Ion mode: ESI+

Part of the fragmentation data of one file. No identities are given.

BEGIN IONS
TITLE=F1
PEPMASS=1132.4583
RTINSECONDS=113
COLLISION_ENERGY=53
122.9245 89
206.8859 100
208.8839 24
251.0308 24
290.8473 95
292.8461 29
458.7702 32
460.7683 21
542.7310 32
544.7305 29
END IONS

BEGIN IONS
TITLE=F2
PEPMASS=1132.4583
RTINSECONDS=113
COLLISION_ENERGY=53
122.9245 82
206.8858 100
208.8840 21
251.0305 23
290.8472 96
292.8455 31
458.7697 34
460.7681 21
542.7306 38
544.7297 33
END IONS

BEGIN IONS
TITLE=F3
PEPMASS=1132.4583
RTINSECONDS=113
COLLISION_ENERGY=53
206.8859 80
208.8841 18
251.0308 17
290.8474 100
292.8454 34
458.7703 33
460.7685 19
542.7312 41
544.7295 34
712.6530 10
END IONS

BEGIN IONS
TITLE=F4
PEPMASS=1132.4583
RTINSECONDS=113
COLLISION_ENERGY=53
122.9245 84
124.9225 13
206.8858 100
208.8841 24
290.8473 93
292.8454 34
458.7702 32
460.7674 19
542.7314 35
544.7297 31
END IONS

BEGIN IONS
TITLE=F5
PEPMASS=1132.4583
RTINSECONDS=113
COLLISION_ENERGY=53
206.8859 74
208.8841 19
251.0310 12
290.8474 100
292.8457 33
458.7705 33
460.7684 19
542.7311 39
544.7299 35
712.6509 10
END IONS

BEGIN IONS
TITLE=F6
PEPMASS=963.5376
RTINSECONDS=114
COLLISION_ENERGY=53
122.9245 93
124.9227 9
206.8859 100
208.8842 18
290.8473 89
292.8455 23
458.7703 34
460.7681 19
542.7313 31
544.7298 16
END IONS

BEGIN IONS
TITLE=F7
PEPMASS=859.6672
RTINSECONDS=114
122.9244 81
206.8857 61
290.8470 100
292.8450 28
458.7697 31
460.7679 14
542.7310 45
544.7292 23
626.6923 18
710.6537 17
END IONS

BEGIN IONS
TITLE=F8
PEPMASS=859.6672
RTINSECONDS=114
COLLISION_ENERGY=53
206.8857 55
251.0307 100
290.8473 55
292.8458 15
334.9918 28
418.9531 26
458.7701 17
542.7307 19
586.8769 12
670.8344 11
END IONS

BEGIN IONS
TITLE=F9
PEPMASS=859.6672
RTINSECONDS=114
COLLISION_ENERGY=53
206.8858 44
251.0307 100
253.0278 12
290.8472 55
334.9920 26
418.9533 23
458.7698 13
542.7316 19
586.8770 12
670.8356 13
END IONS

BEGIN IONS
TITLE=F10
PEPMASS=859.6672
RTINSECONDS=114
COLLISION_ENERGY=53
206.8859 55
251.0309 100
290.8474 55
292.8458 13
334.9923 25
418.9537 24
458.7702 17
542.7309 17
586.8793 12
670.8388 16
END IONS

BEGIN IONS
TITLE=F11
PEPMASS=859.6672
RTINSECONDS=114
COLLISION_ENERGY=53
206.8860 44
251.0308 100
290.8473 51
292.8458 12
334.9919 25
418.9539 22
458.7704 13
542.7310 16
586.8768 11
670.8382 11
END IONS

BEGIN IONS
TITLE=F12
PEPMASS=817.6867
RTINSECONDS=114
122.9245 82
206.8858 62
213.0748 32
251.0306 29
290.8471 100
292.8451 28
458.7699 30
542.7311 43
544.7294 22
626.6926 17
END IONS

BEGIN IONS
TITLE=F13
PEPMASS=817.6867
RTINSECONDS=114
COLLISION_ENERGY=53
206.8858 53
251.0307 100
253.0289 11
290.8471 47
292.8452 11
334.9920 26
418.9532 21
458.7705 16
542.7302 18
670.8385 12
END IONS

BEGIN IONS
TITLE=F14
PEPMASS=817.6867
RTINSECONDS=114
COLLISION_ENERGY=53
206.8859 50
251.0307 100
290.8473 48
292.8460 13
334.9922 26
418.9531 22
458.7706 16
542.7316 19
586.8755 13
670.8361 11
END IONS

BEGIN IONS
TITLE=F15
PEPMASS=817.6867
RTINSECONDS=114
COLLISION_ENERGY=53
206.8860 49
208.9726 18
251.0307 100
290.8473 46
334.9922 24
418.9531 22
458.7708 17
542.7303 19
586.8743 12
670.8385 11
END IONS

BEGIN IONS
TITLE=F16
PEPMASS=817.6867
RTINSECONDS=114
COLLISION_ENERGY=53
206.8859 58
251.0308 100
253.0295 13
290.8473 52
292.8451 13
334.9919 28
418.9536 24
458.7703 16
542.7310 19
586.8766 13
END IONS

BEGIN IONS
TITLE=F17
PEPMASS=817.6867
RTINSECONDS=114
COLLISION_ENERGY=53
206.8860 56
251.0307 100
253.0290 12
290.8474 54
292.8460 14
334.9917 24
418.9533 21
458.7686 17
542.7319 18
586.8763 13
END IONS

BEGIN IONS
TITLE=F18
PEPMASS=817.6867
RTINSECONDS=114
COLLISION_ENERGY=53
206.8858 55
251.0306 100
253.0289 12
290.8470 52
334.9919 26
418.9532 25
458.7696 17
542.7310 17
586.8758 13
670.8383 12
END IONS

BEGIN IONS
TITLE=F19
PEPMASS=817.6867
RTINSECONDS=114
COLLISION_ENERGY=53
206.8858 52
251.0307 100
290.8471 48
292.8449 11
334.9918 26
418.9532 21
458.7708 15
542.7316 19
586.8757 11
670.8377 11
END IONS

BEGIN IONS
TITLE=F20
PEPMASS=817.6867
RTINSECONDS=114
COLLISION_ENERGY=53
206.8858 52
251.0306 100
253.0293 12
290.8471 48
292.8461 13
334.9916 26
418.9528 19
458.7704 15
542.7310 15
586.8760 13
END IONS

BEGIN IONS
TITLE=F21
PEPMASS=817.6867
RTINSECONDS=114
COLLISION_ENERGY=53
206.8859 54
251.0307 100
290.8472 50
292.8456 12
334.9917 26
418.9532 24
458.7700 17
542.7299 20
586.8751 12
670.8351 14
END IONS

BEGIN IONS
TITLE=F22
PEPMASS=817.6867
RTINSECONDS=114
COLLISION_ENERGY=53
206.8858 53
251.0307 100
253.0284 11
290.8473 54
292.8447 12
334.9921 25
418.9533 25
458.7702 20
542.7317 18
670.8369 13
END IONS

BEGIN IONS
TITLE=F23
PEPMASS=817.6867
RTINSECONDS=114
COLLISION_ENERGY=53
206.8859 49
251.0307 100
253.0290 13
290.8472 48
292.8454 13
334.9922 28
418.9536 24
458.7700 17
542.7321 17
586.8759 12
END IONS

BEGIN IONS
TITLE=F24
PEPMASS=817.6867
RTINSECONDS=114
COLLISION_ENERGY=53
206.8859 51
251.0307 100
253.0290 12
290.8470 52
292.8452 11
334.9919 28
418.9532 23
458.7698 13
542.7303 16
586.8770 12
END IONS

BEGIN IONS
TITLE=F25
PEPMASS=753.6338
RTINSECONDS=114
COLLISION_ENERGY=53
122.9245 97
206.8859 100
208.8840 17
251.0306 23
290.8473 74
292.8455 20
458.7701 28
460.7685 12
542.7311 23
544.7308 15
END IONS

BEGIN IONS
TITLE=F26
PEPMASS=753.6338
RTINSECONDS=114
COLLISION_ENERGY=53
122.9245 100
124.9224 11
206.8859 95
208.8840 17
290.8474 74
292.8456 20
458.7702 29
460.7679 12
542.7308 25
544.7300 13
END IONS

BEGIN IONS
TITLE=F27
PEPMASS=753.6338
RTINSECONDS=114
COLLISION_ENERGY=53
122.9245 100
124.9226 13
206.8859 97
208.8842 18
251.0309 15
290.8472 80
292.8457 19
458.7698 31
542.7318 25
544.7307 15
END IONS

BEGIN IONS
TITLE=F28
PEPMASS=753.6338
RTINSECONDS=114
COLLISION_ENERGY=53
122.9245 100
206.8858 96
208.8838 18
251.0305 14
290.8473 72
292.8456 20
458.7704 26
460.7687 12
542.7304 24
544.7295 13
END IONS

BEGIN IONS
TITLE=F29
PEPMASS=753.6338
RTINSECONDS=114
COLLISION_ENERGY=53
122.9245 100
124.9225 12
206.8859 94
208.8843 19
290.8474 71
292.8457 21
458.7701 29
460.7672 10
542.7307 27
544.7316 14
END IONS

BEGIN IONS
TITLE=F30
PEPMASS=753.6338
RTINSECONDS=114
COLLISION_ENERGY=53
122.9245 100
124.9224 12
206.8859 96
208.8841 18
290.8473 78
292.8459 18
458.7704 28
460.7689 12
542.7307 26
544.7300 14
END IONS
